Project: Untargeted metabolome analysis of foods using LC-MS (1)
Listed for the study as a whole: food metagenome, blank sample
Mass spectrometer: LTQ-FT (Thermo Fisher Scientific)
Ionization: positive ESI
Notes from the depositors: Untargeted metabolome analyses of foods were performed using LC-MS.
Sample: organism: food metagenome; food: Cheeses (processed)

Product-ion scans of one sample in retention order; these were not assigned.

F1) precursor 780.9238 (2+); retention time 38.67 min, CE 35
574.040 20
630.170 25
665.621 14
687.374 25
688.056 11
695.960 100
696.602 31
715.172 47
1146.611 24
1147.759 8

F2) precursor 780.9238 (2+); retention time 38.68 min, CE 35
574.106 13
630.156 20
665.623 10
687.680 28
696.180 100
697.067 7
715.177 41
772.417 10
1146.673 15
1147.670 8

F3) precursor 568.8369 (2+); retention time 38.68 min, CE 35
230.140 16
329.200 5
502.751 5
808.499 14
907.596 100
908.677 9
909.532 13

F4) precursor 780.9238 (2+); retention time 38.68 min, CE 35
574.101 13
630.099 16
665.682 10
687.616 22
696.215 100
697.065 13
715.266 36
772.464 18
773.172 8
1146.677 13

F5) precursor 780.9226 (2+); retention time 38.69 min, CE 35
574.114 15
630.179 20
665.623 12
687.346 15
688.106 15
696.215 100
706.077 8
715.209 42
772.491 13
1146.620 14

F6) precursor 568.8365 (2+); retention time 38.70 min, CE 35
230.056 16
329.237 6
808.624 14
907.605 100
908.572 6
909.496 11

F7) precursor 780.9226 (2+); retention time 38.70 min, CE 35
630.191 16
665.678 12
687.399 13
688.157 13
696.220 100
697.055 13
714.989 22
715.652 20
772.442 20
1146.723 12

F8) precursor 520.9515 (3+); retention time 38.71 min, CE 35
464.727 100
696.315 33
697.087 11

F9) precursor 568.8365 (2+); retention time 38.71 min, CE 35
230.084 22
329.245 6
502.859 5
808.526 15
809.604 5
907.608 100
908.650 46
909.532 15
910.610 4

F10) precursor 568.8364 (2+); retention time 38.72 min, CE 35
230.112 16
502.858 5
808.535 12
907.572 100
908.617 5
909.485 14

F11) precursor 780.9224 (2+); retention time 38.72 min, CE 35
574.214 9
630.216 17
666.106 7
687.446 14
688.196 14
696.231 100
697.105 15
715.208 37
772.659 28
1146.699 13

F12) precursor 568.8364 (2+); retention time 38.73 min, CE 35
230.149 22
329.284 6
808.606 14
809.651 4
907.633 100
908.605 42
909.497 15
910.532 5

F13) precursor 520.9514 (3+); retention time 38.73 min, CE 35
464.741 100
696.285 38
697.151 12

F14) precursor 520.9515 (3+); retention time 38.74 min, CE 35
464.759 100
634.447 4
696.331 39
697.103 15

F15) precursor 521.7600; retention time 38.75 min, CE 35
170.986 37
391.273 100
391.925 41
408.209 35
455.441 51
466.424 51
467.161 36
468.387 34
488.196 56
512.706 53

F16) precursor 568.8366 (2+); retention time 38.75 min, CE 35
230.110 18
329.203 4
503.112 5
808.531 14
809.584 5
907.612 100
908.607 42
909.578 10
910.531 7

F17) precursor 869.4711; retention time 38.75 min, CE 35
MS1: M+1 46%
454.276 5
567.445 6
624.376 56
682.479 7
699.415 78
709.567 6
719.556 10
720.519 6
737.413 100
852.417 10

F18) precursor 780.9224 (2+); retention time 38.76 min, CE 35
630.562 22
665.902 13
687.872 27
688.623 13
696.445 100
697.186 40
715.396 36
716.088 18
773.104 36
1147.708 17

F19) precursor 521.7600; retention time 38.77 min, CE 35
171.008 46
261.114 28
391.436 100
408.164 47
455.267 43
458.992 19
466.140 42
466.987 26
488.107 42
512.575 23

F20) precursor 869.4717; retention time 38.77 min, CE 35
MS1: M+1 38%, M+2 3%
454.319 5
567.312 6
624.341 51
682.392 5
699.479 79
709.503 9
719.421 11
720.566 7
737.429 100
852.386 12

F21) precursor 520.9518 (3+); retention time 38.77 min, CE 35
391.496 5
464.398 9
465.007 100
513.021 5
634.438 5
696.473 27
697.137 29

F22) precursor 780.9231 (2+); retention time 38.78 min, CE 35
574.250 9
630.571 15
666.054 9
687.930 16
688.666 6
696.640 100
697.632 7
715.613 35
773.164 18
1147.740 11

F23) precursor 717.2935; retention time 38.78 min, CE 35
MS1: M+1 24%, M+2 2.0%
457.191 9
475.266 8
567.415 4
568.360 6
584.284 4
586.197 100
699.224 22

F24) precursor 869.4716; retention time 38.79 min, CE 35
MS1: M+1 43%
525.326 6
567.425 6
624.457 53
699.472 85
709.559 10
719.446 12
720.464 7
737.451 100
851.546 7
852.502 10

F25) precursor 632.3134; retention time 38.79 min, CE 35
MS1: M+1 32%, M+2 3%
225.063 9
241.050 13
259.036 32
354.166 27
372.257 34
390.268 18
483.233 100
501.170 75
596.310 42
614.299 88

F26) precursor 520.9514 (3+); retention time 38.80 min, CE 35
391.441 6
464.859 100
634.430 7
696.404 32
697.122 19

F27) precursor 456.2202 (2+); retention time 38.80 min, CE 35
233.143 5
261.042 9
326.225 48
340.107 5
407.361 69
447.234 100
459.055 5
487.038 70
554.402 5
651.448 42

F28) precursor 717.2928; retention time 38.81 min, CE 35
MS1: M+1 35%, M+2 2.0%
457.202 10
475.284 7
567.372 4
568.333 7
586.178 100
699.220 25

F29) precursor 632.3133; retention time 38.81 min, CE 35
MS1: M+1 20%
241.107 13
243.173 10
259.066 35
354.223 27
372.146 34
390.242 15
483.155 100
501.216 66
596.215 43
614.241 84

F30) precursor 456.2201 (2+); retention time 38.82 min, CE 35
261.047 10
326.302 49
407.283 72
447.212 100
447.911 5
459.021 6
487.084 77
554.425 6
651.346 47

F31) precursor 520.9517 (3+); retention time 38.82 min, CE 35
391.475 10
408.199 4
455.556 6
464.866 100
512.705 6
634.413 11
635.414 5
696.471 38
697.164 20
781.513 4

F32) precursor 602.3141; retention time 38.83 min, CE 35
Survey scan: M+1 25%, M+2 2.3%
244.070 5
358.102 8
443.196 9
454.185 5
471.250 100
584.313 10
585.347 22

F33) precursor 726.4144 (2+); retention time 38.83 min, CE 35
482.342 4
632.690 6
641.526 100
660.881 7
970.618 18
1071.671 7

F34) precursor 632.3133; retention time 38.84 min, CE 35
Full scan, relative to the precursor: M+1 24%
241.102 13
243.058 13
259.073 30
354.116 28
372.142 36
390.254 16
483.163 100
501.234 71
596.284 34
614.297 74

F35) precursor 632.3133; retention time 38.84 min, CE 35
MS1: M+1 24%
259.117 43
372.244 43
483.182 100
484.244 66
501.226 88
502.216 57
596.236 36
597.310 33
614.247 92
615.268 85

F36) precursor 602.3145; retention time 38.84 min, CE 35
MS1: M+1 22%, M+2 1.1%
244.094 5
358.152 8
443.208 9
471.231 100
584.347 11
585.295 21

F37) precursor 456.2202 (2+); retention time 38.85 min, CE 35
242.948 4
261.088 11
326.196 44
340.130 6
407.271 75
447.272 100
487.086 84
554.433 4
650.377 5
651.485 37

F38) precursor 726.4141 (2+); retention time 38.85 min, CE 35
632.583 5
641.507 100
660.974 5
970.650 15
1071.660 9

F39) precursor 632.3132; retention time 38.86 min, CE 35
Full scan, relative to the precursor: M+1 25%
259.075 37
354.114 26
372.177 37
483.173 100
484.170 35
501.194 76
502.327 25
596.222 42
614.247 100
615.243 52

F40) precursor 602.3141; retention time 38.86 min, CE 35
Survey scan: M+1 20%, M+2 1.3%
244.089 5
358.152 9
443.261 9
454.261 5
471.211 100
584.327 11
585.315 22

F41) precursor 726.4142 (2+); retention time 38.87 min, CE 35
632.688 5
641.545 100
660.980 5
970.633 18
1071.685 8

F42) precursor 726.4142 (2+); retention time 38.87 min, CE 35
632.676 4
641.664 100
642.786 5
660.988 5
970.605 13
971.716 5
1071.647 5

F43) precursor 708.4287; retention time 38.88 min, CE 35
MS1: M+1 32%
397.325 7
468.343 6
478.328 16
496.268 100
684.052 7

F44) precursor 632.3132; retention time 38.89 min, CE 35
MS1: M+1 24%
259.180 32
354.116 22
372.185 38
483.180 96
484.145 27
501.196 75
502.240 24
596.231 35
614.284 100
615.341 37

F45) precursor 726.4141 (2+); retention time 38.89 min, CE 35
632.688 5
641.646 100
970.669 12
1071.602 7

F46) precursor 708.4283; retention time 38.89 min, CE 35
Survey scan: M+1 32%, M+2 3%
397.182 7
468.289 6
478.367 16
496.289 100
684.128 5

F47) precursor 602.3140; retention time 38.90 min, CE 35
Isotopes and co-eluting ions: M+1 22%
244.108 4
358.120 7
443.258 8
454.204 5
471.219 100
472.339 16
584.323 10
585.293 22
586.282 4

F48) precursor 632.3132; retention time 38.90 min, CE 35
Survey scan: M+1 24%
259.033 48
483.310 56
484.229 100
485.261 88
502.235 78
503.279 72
597.409 41
598.249 48
615.317 93
616.323 85

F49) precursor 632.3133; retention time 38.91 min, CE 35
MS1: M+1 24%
259.060 24
372.232 23
373.286 25
484.158 61
485.238 100
502.239 51
503.240 84
598.238 47
615.612 55
616.322 92

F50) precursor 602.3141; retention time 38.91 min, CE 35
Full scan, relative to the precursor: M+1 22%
244.147 5
358.139 8
359.199 4
443.261 7
454.201 5
471.206 100
472.223 19
584.315 8
585.312 22
586.389 5

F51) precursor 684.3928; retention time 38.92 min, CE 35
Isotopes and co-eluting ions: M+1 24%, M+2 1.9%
230.110 35
243.131 7
342.251 5
356.169 23
427.186 23
455.175 100
552.348 5

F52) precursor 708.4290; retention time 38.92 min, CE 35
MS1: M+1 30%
397.285 7
468.402 6
478.370 16
496.317 100

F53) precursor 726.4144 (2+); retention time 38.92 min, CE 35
632.697 5
641.628 100
661.095 7
970.650 13
971.733 5
1071.641 7

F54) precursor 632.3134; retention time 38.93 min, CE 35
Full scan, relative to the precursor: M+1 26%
259.034 27
261.050 28
373.388 24
483.222 23
484.203 59
485.184 100
502.276 30
503.248 74
598.391 44
616.312 96

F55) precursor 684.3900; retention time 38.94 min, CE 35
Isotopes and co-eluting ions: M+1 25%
230.094 34
243.070 8
342.204 5
356.204 22
427.236 24
455.201 100
552.344 5

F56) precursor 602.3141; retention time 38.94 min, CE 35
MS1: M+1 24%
244.118 4
358.195 8
443.212 8
454.274 4
471.235 100
472.251 18
584.327 10
585.317 22
586.331 6

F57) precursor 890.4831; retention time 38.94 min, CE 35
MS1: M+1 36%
569.333 35
587.428 31
640.410 32
658.363 28
723.351 33
741.378 68
759.509 61
854.401 28
857.028 27
872.405 100

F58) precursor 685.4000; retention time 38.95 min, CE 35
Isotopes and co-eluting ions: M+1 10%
230.126 38
243.040 7
342.090 5
356.139 19
427.227 21
455.168 100
456.260 11
552.241 6

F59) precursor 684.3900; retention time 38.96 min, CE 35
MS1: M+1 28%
230.165 38
242.999 6
329.145 4
342.129 6
356.134 21
427.202 24
455.186 100
552.299 5

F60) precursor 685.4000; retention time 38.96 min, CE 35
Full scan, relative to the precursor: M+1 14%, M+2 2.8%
230.062 38
231.145 4
243.086 8
342.223 5
356.093 18
357.150 7
427.220 20
428.341 9
455.178 100
456.277 33

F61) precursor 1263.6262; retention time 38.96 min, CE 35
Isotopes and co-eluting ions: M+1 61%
399.281 12
584.968 11
897.608 6
905.597 11
1020.375 7
1072.453 14
1165.528 100
1211.390 54
1236.983 16
1249.377 21

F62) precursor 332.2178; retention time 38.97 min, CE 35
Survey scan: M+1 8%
173.005 13
201.021 100

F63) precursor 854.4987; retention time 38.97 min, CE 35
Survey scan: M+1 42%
411.347 24
444.279 78
545.335 36
623.467 15
704.474 49
722.429 100
755.500 14
819.567 11
836.715 52
837.477 70

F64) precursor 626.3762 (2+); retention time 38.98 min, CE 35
230.213 7
329.262 8
442.382 43
443.430 7
810.552 100
811.554 33
923.615 34
924.730 14
1022.653 28
1023.791 14

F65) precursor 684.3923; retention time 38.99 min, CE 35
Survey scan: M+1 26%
230.120 35
243.060 7
329.216 4
342.079 6
356.105 21
427.184 19
455.187 100
456.259 19

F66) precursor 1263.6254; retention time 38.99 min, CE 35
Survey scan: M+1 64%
452.885 12
493.012 13
770.114 9
889.525 8
905.132 39
1035.513 19
1114.842 14
1140.555 15
1165.564 100
1246.539 70

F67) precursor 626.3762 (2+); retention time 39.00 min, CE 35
329.415 6
442.371 41
443.458 8
810.574 100
811.545 41
812.647 8
923.659 31
924.614 16
1022.659 31
1023.711 15

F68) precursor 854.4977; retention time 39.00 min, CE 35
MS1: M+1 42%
411.354 22
444.276 63
545.380 35
609.368 13
623.446 15
704.542 49
722.530 100
755.509 13
836.617 57
837.492 67

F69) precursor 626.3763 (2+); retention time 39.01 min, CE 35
329.336 6
369.246 7
442.347 36
443.437 6
810.563 100
811.530 29
923.655 28
924.748 13
1022.674 28
1023.670 12

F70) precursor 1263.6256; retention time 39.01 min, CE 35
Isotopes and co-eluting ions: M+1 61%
345.863 24
399.296 29
773.380 46
814.742 14
847.044 19
1138.518 18
1165.638 45
1207.358 28
1243.970 100
1244.722 51

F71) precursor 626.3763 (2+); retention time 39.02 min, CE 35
329.249 6
369.298 7
442.375 46
443.455 8
810.539 100
811.561 42
923.605 25
924.645 13
1022.664 29
1023.722 18

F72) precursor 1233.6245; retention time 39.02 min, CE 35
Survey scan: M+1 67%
460.537 30
602.428 47
933.211 32
996.866 44
1017.727 34
1059.255 31
1113.749 79
1171.551 62
1184.704 100
1216.785 46

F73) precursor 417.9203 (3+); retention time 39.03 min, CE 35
337.861 31
351.768 40
401.364 37
405.904 55
442.319 30
451.367 50
550.428 100
560.999 27
702.515 28
713.507 27

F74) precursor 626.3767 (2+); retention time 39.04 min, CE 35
329.312 7
369.304 7
442.349 40
443.371 6
810.549 100
811.508 36
923.595 31
924.690 10
1022.665 31
1023.680 14

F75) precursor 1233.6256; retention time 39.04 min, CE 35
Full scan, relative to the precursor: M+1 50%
590.327 9
602.453 9
662.483 32
750.583 11
832.913 40
1058.542 24
1095.333 16
1184.232 58
1189.887 9
1216.436 100

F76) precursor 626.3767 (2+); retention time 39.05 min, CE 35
329.337 8
442.352 45
443.464 7
810.548 100
811.536 38
812.598 7
923.665 28
924.637 16
1022.682 33
1023.727 16

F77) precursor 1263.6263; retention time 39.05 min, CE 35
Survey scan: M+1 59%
501.216 5
614.391 5
632.313 100

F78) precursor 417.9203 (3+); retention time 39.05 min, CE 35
337.840 28
351.815 34
401.255 34
405.927 67
442.360 33
451.374 47
550.415 100
561.076 25
702.382 32
713.493 28

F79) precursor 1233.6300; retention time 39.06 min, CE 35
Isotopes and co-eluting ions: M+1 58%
471.469 31
563.336 47
743.622 38
842.741 91
944.794 57
1066.478 25
1102.731 18
1115.041 57
1184.295 100

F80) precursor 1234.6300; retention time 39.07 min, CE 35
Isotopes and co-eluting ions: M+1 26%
471.330 20
585.364 5
602.364 100
632.234 33

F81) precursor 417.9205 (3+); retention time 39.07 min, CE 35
337.732 31
351.683 41
401.375 35
405.879 65
442.330 32
451.373 55
550.422 100
560.594 34
702.455 29
713.550 26

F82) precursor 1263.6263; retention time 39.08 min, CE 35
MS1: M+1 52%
483.175 4
632.332 100
1245.078 5

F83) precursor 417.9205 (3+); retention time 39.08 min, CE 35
337.873 33
351.886 48
401.394 49
406.043 64
442.306 34
451.362 50
550.458 100
551.452 28
560.927 28
702.440 26

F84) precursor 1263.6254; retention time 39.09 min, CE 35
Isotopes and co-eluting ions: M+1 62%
483.261 8
614.242 6
632.232 100
633.447 5
1064.784 4
1166.633 5

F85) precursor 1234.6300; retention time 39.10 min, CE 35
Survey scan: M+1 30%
471.218 25
584.606 4
602.270 100
632.383 26
1205.837 7
1216.758 4

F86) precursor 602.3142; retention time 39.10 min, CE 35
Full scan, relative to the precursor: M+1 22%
244.130 4
358.147 4
359.147 6
444.225 8
471.258 31
472.236 100
473.242 17
585.343 12
586.303 30
587.432 5

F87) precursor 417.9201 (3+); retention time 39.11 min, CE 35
337.923 36
351.848 53
401.260 33
406.026 75
442.345 35
451.376 51
550.474 100
551.461 31
560.649 36
713.535 33

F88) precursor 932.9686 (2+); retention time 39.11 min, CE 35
758.382 67
842.576 56
847.509 95
945.946 57
1021.219 81
1057.151 100
1057.760 74
1069.505 56
1123.670 57
1808.436 83

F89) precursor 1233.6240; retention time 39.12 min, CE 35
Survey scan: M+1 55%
471.228 16
585.381 5
602.333 100
632.322 34

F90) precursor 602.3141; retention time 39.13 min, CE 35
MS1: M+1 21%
358.143 5
359.129 7
444.236 7
455.219 5
471.296 33
472.255 100
473.218 18
585.322 13
586.321 26
587.319 5

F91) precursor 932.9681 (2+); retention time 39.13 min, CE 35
738.959 100
759.482 38
835.954 64
915.470 34
994.488 30
1123.333 64
1161.350 71
1283.963 31
1744.722 33
1860.570 30

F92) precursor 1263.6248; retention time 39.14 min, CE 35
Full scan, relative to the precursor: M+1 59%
483.087 5
614.248 5
615.320 5
632.257 100
633.297 96
1246.278 5

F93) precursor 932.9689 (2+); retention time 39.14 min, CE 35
738.324 100
757.645 29
758.509 63
835.339 59
835.971 48
871.376 33
913.586 18
914.615 19
1042.112 29
1161.697 32

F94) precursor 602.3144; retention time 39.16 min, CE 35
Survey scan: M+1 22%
358.158 4
359.177 8
444.253 7
455.206 5
471.244 34
472.241 100
473.224 14
585.355 13
586.309 26
587.293 4

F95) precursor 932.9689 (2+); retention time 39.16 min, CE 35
738.405 95
758.566 100
759.555 28
835.568 83
870.841 36
899.009 29
903.618 29
914.539 58
915.631 28
1161.357 50

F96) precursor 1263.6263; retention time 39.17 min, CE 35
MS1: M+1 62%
483.138 5
501.190 5
614.304 4
615.355 5
632.288 100
633.287 93
1246.327 4

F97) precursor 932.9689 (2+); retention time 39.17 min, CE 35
739.190 79
835.670 90
871.455 75
904.346 52
915.610 61
916.536 51
991.679 48
994.638 53
1113.985 39
1161.036 100

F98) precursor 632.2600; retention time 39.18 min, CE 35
241.153 12
259.104 35
354.138 23
372.255 37
390.158 14
465.216 11
483.256 100
501.188 72
596.300 33
614.261 77

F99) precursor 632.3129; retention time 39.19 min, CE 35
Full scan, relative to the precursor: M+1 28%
241.114 16
259.083 39
354.200 27
372.209 33
390.138 17
465.053 11
483.231 100
501.291 71
596.274 37
614.297 88

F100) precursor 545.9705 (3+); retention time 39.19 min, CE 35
339.272 7
367.163 7
414.164 10
480.350 10
522.099 19
527.285 7
579.148 53
635.647 100
685.147 92
741.706 38
